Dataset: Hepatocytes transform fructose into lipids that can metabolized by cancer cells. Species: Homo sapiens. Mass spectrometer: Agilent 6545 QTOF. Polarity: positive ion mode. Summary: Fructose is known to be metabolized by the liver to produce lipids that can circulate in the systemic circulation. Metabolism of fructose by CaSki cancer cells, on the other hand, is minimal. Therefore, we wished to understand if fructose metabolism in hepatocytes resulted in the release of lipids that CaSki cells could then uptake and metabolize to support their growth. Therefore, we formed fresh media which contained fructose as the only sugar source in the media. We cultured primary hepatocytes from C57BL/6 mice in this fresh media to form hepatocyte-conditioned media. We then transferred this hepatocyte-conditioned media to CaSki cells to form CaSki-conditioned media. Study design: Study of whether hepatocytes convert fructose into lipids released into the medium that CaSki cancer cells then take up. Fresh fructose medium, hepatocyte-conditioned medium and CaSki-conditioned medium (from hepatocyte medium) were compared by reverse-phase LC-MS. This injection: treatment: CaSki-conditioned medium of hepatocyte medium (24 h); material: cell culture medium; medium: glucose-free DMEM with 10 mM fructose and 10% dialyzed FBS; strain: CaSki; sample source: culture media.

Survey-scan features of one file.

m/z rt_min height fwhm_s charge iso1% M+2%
760.5 4.08 3.5e2 21 - - -
1474.7 4.08 3.5e2 17 - - -
848.5 4.08 3.5e2 13 - - -
283.3 4.08 3.1e2 13 - - -
566.8 4.09 2.6e2 5 - - -
990.7 4.11 3.9e2 11 - - -
534.3 4.12 4.3e2 7 - - -
422.4 4.12 3.8e2 6 - - -
986.7 4.12 2.5e2 4 - - -
502.3 4.12 6.2e2 10 - - -
353.3 4.12 3.4e2 3 - - -
214.9 4.12 2.6e2 7 - - -
1496.6 4.13 3.6e2 9 - - -
548.3 4.14 4.5e2 5 - - -
447.2 4.15 4.4e2 8 - - -
480.8 4.15 3.9e2 4 - - -
1320.7 4.16 6.5e2 84 - - -
480.3 4.17 5.6e2 14 - - -
308.3 4.17 3.4e2 4 - - -
716.4 4.17 2.7e2 6 - - -
942.6 4.18 3.5e2 9 - - -
412.9 4.19 3.8e2 7 - - -
1496.6 4.20 4.0e2 22 - - -
458.3 4.21 4.4e2 10 - - -
898.6 4.22 5.1e2 10 1 67 -
214.9 4.25 3.1e2 15 - - -
247.2 4.26 3.4e2 4 - - -
855.6 4.27 4.6e2 10 - - -
330.3 4.28 5.5e2 10 - - -
1518.6 4.29 3.1e2 3 - - -
1342.7 4.31 3.4e2 4 - - -
588.8 4.31 3.3e2 5 - - -
661.4 4.35 4.6e2 3 - - -
892.5 4.35 2.6e2 5 - - -
543.4 4.36 5.3e2 4 - - -
848.5 4.36 3.3e2 3 - - -
1166.7 4.39 2.6e2 4 - - -
284.3 4.40 6.1e2 10 - - -
390.9 4.40 4.2e2 8 - - -
617.4 4.41 4.9e2 14 - - -
